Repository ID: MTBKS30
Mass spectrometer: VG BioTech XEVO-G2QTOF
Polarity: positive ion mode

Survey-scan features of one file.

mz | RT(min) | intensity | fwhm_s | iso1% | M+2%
638.406 | 11.83 | 1.8e2 | 7 | - | -
114.090 | 11.83 | 1.6e2 | 12 | - | -
677.460 | 11.83 | 1.3e2 | 7 | - | -
747.417 | 11.84 | 4.8e2 | 6 | 50 | -
367.187 | 11.84 | 3.4e2 | 5 | - | -
792.572 | 11.84 | 2.2e2 | 7 | - | -
607.287 | 11.84 | 1.8e2 | 4 | - | -
409.163 | 11.84 | 1.3e2 | 8 | - | -
429.006 | 11.84 | 1.1e2 | 5 | - | -
613.479 | 11.85 | 2.0e2 | 5 | - | -
235.138 | 11.85 | 2.0e2 | 7 | - | -
391.286 | 11.85 | 1.2e2 | 7 | - | -
707.373 | 11.86 | 2.2e2 | 6 | - | -
143.129 | 11.86 | 2.0e2 | 6 | - | -
277.102 | 11.86 | 1.9e2 | 8 | - | -
363.151 | 11.86 | 1.5e2 | 6 | - | -
122.925 | 11.86 | 1.2e2 | 20 | - | -
289.143 | 11.89 | 3.4e2 | 8 | - | -
335.197 | 11.89 | 3.1e2 | 6 | - | -
399.197 | 11.89 | 1.9e2 | 19 | - | -
184.982 | 11.89 | 1.7e2 | 12 | - | -
397.173 | 11.89 | 1.1e2 | 8 | - | -
142.099 | 11.91 | 1.6e2 | 7 | - | -
381.169 | 11.91 | 1.5e2 | 12 | - | -
182.186 | 11.91 | 1.4e2 | 5 | - | -
349.182 | 11.92 | 3.4e2 | 14 | - | -
365.161 | 11.92 | 2.7e2 | 6 | - | -
707.392 | 11.92 | 1.8e2 | 7 | - | -
170.094 | 11.92 | 1.6e2 | 3 | - | -
505.298 | 11.92 | 1.6e2 | 5 | - | -
721.484 | 11.92 | 1.4e2 | 5 | - | -
494.338 | 11.92 | 1.2e2 | 5 | - | -
882.612 | 11.93 | 2.6e2 | 8 | - | -
926.636 | 11.93 | 1.3e2 | 5 | - | -
881.563 | 11.94 | 2.8e2 | 5 | - | -
235.182 | 11.94 | 1.4e2 | 3 | - | -
504.311 | 11.95 | 3.5e2 | 8 | - | -
548.333 | 11.95 | 3.0e2 | 6 | 49 | -
482.294 | 11.95 | 2.4e2 | 3 | - | -
231.099 | 11.95 | 2.3e2 | 15 | - | -
399.187 | 11.95 | 1.8e2 | 3 | - | -
100.078 | 11.95 | 1.4e2 | 7 | - | -
525.228 | 11.95 | 1.4e2 | 3 | - | -
728.173 | 11.95 | 1.3e2 | 4 | - | -
198.149 | 11.96 | 2.3e2 | 5 | - | -
504.298 | 11.96 | 1.8e2 | 8 | - | -
247.115 | 11.96 | 1.3e2 | 7 | - | -
203.183 | 11.96 | 1.2e2 | 3 | - | -
429.235 | 11.96 | 1.1e2 | 8 | - | -
236.963 | 11.97 | 3.0e2 | 13 | - | -
969.655 | 11.97 | 2.5e2 | 6 | - | -
526.818 | 11.97 | 2.3e2 | 5 | - | -
750.526 | 11.97 | 2.1e2 | 5 | - | -
570.346 | 11.97 | 1.4e2 | 4 | - | -
925.610 | 11.98 | 4.6e2 | 8 | - | -
158.116 | 11.98 | 2.0e2 | 5 | - | -
187.130 | 11.98 | 1.5e2 | 3 | - | -
112.017 | 11.98 | 1.3e2 | 11 | - | -
706.507 | 11.98 | 1.2e2 | 10 | - | -
1013.667 | 11.98 | 1.1e2 | 7 | - | -
969.621 | 11.98 | 1.1e2 | 5 | - | -
881.602 | 11.98 | 5.1e2 | 6 | - | -
749.513 | 11.98 | 4.3e2 | 3 | - | -
200.128 | 11.98 | 4.0e2 | 19 | - | -
793.523 | 11.98 | 3.5e2 | 6 | 37 | -
837.555 | 11.98 | 3.1e2 | 8 | 75 | -
640.532 | 11.98 | 2.3e2 | 2 | - | -
504.810 | 11.98 | 1.9e2 | 4 | - | -
837.573 | 11.99 | 5.4e2 | 6 | 48 | -
793.541 | 11.99 | 5.2e2 | 7 | - | -
236.139 | 11.99 | 2.6e2 | 5 | - | -
425.152 | 11.99 | 2.3e2 | 6 | - | -
225.169 | 11.99 | 2.0e2 | 14 | - | -
882.584 | 11.99 | 1.9e2 | 7 | - | -
813.497 | 11.99 | 1.9e2 | 6 | - | -
728.585 | 11.99 | 1.7e2 | 5 | - | -
525.216 | 11.99 | 1.7e2 | 9 | - | -
367.185 | 12.00 | 3.7e2 | 7 | - | -
170.098 | 12.00 | 2.3e2 | 14 | - | -
794.555 | 12.00 | 2.0e2 | 7 | 69 | -
772.619 | 12.00 | 1.9e2 | 6 | - | -
662.473 | 12.00 | 1.5e2 | 6 | - | -
749.524 | 12.03 | 4.6e2 | 6 | - | -
617.443 | 12.03 | 4.1e2 | 6 | 24 | -
189.961 | 12.03 | 2.4e2 | 6 | - | -
381.166 | 12.03 | 1.9e2 | 7 | - | -
413.155 | 12.03 | 1.1e2 | 4 | - | -
153.138 | 12.04 | 5.0e2 | 28 | - | -
661.461 | 12.04 | 3.9e2 | 5 | - | -
111.020 | 12.04 | 3.4e2 | 4 | - | -
236.961 | 12.04 | 2.2e2 | 3 | - | -
485.365 | 12.04 | 1.9e2 | 6 | - | -
142.097 | 12.04 | 1.8e2 | 6 | - | -
750.517 | 12.05 | 3.5e2 | 4 | - | -
705.490 | 12.06 | 4.2e2 | 8 | 57 | -
200.171 | 12.06 | 3.2e2 | 7 | - | -
441.339 | 12.06 | 3.1e2 | 4 | - | -
573.400 | 12.06 | 1.6e2 | 4 | - | -
335.198 | 12.07 | 3.7e2 | 14 | - | -
573.410 | 12.07 | 3.2e2 | 4 | - | -
529.391 | 12.07 | 2.7e2 | 3 | 16 | -
383.183 | 12.07 | 1.8e2 | 15 | - | -
140.106 | 12.07 | 1.3e2 | 12 | - | -
701.538 | 12.07 | 1.1e2 | 6 | - | -
254.159 | 12.08 | 1.9e2 | 3 | - | -
429.004 | 12.08 | 1.7e2 | 3 | - | -
552.486 | 12.08 | 1.5e2 | 3 | - | -
198.147 | 12.09 | 2.2e2 | 3 | - | -
338.338 | 12.09 | 1.8e2 | 7 | - | -
70.064 | 12.09 | 1.8e2 | 12 | - | -
640.542 | 12.09 | 1.7e2 | 2 | - | -
182.186 | 12.09 | 1.3e2 | 4 | - | -
146.982 | 12.09 | 3.1e2 | 8 | - | -
425.152 | 12.09 | 2.7e2 | 3 | - | -
187.127 | 12.09 | 2.0e2 | 12 | - | -
793.541 | 12.09 | 1.8e2 | 6 | - | -
240.161 | 12.10 | 4.0e2 | 10 | - | -
191.958 | 12.10 | 1.9e2 | 11 | - | -
129.109 | 12.10 | 1.6e2 | 8 | - | -
413.170 | 12.10 | 1.4e2 | 9 | - | -
701.520 | 12.10 | 1.3e2 | 7 | - | -
102.073 | 12.10 | 1.1e2 | 9 | - | -
246.117 | 12.11 | 1.5e2 | 3 | - | -
379.147 | 12.11 | 1.2e2 | 7 | - | -
235.135 | 12.11 | 1.1e2 | 7 | - | -
351.198 | 12.12 | 2.6e2 | 7 | - | -
472.435 | 12.12 | 2.0e2 | 2 | 42 | -
130.161 | 12.12 | 1.9e2 | 10 | - | -
112.088 | 12.12 | 1.5e2 | 7 | - | -
184.986 | 12.12 | 1.4e2 | 15 | - | -
233.073 | 12.12 | 1.3e2 | 6 | - | -
728.187 | 12.13 | 1.2e2 | 9 | - | -
428.388 | 12.13 | 1.1e2 | 4 | - | -
365.172 | 12.14 | 2.9e2 | 10 | - | -
236.964 | 12.14 | 2.2e2 | 8 | - | -
525.228 | 12.14 | 1.5e2 | 6 | - | -
234.966 | 12.17 | 3.7e2 | 7 | - | -
565.156 | 12.17 | 1.4e2 | 4 | - | -
429.237 | 12.17 | 1.2e2 | 5 | - | -
349.177 | 12.18 | 4.1e2 | 28 | - | -
381.175 | 12.18 | 1.7e2 | 10 | - | -
88.075 | 12.18 | 1.1e2 | 16 | - | -
207.157 | 12.18 | 1.1e2 | 4 | - | -
275.127 | 12.18 | 1.1e2 | 6 | - | -
236.958 | 12.19 | 2.5e2 | 12 | - | -
200.163 | 12.19 | 2.2e2 | 4 | - | -
122.924 | 12.19 | 1.5e2 | 7 | - | -
381.161 | 12.19 | 1.4e2 | 7 | - | -
815.512 | 12.19 | 1.3e2 | 8 | - | -
143.131 | 12.19 | 1.1e2 | 6 | - | -
158.116 | 12.20 | 2.7e2 | 9 | - | -
354.410 | 12.21 | 1.9e2 | 11 | - | -
240.156 | 12.22 | 4.5e2 | 4 | - | -
225.168 | 12.22 | 3.0e2 | 7 | - | -
367.194 | 12.23 | 3.3e2 | 4 | - | -
363.154 | 12.23 | 2.8e2 | 11 | - | -
102.073 | 12.23 | 2.3e2 | 10 | - | -
235.178 | 12.23 | 1.9e2 | 4 | - | -
187.123 | 12.23 | 1.6e2 | 3 | - | -
184.981 | 12.23 | 1.5e2 | 2 | - | -
425.155 | 12.24 | 2.4e2 | 5 | - | -
207.158 | 12.24 | 2.3e2 | 5 | - | -
198.145 | 12.24 | 1.7e2 | 4 | - | -
129.114 | 12.24 | 1.1e2 | 4 | - | -
236.962 | 12.25 | 3.6e2 | 9 | - | -
231.102 | 12.25 | 1.9e2 | 4 | - | -
275.129 | 12.25 | 1.4e2 | 5 | - | -
413.181 | 12.25 | 1.3e2 | 2 | - | -
289.138 | 12.26 | 2.7e2 | 5 | - | -
413.172 | 12.26 | 1.1e2 | 8 | - | -
158.119 | 12.27 | 1.9e2 | 5 | - | -
367.171 | 12.27 | 1.2e2 | 7 | - | -
70.066 | 12.27 | 1.2e2 | 8 | - | -
182.986 | 12.28 | 3.3e2 | 5 | - | -
351.192 | 12.28 | 3.1e2 | 8 | - | -
428.998 | 12.28 | 1.9e2 | 4 | - | -
231.093 | 12.28 | 1.5e2 | 7 | - | -
429.242 | 12.28 | 1.2e2 | 7 | - | -
171.151 | 12.31 | 2.9e2 | 6 | - | -
415.179 | 12.32 | 1.2e2 | 8 | - | -
465.331 | 12.32 | 1.2e2 | 6 | - | -
369.194 | 12.33 | 1.7e2 | 4 | - | -
143.130 | 12.33 | 1.4e2 | 4 | - | -
171.148 | 12.34 | 3.1e2 | 8 | - | -
112.087 | 12.34 | 2.1e2 | 7 | - | -
363.148 | 12.35 | 1.4e2 | 3 | - | -
158.122 | 12.35 | 1.2e2 | 3 | - | -
226.175 | 12.35 | 1.1e2 | 6 | - | -
397.158 | 12.35 | 1.1e2 | 5 | - | -
425.164 | 12.36 | 1.6e2 | 5 | - | -
345.034 | 12.37 | 1.1e2 | 11 | - | -
379.153 | 12.37 | 1.0e2 | 3 | - | -
129.110 | 12.37 | 1.7e2 | 11 | - | -
289.143 | 12.38 | 3.9e2 | 8 | - | -
365.172 | 12.38 | 2.3e2 | 17 | - | -
337.213 | 12.38 | 2.3e2 | 9 | - | -
112.018 | 12.38 | 1.5e2 | 4 | - | -
140.103 | 12.38 | 1.4e2 | 10 | - | -
122.925 | 12.38 | 1.1e2 | 15 | - | -
130.159 | 12.39 | 3.6e2 | 16 | - | -
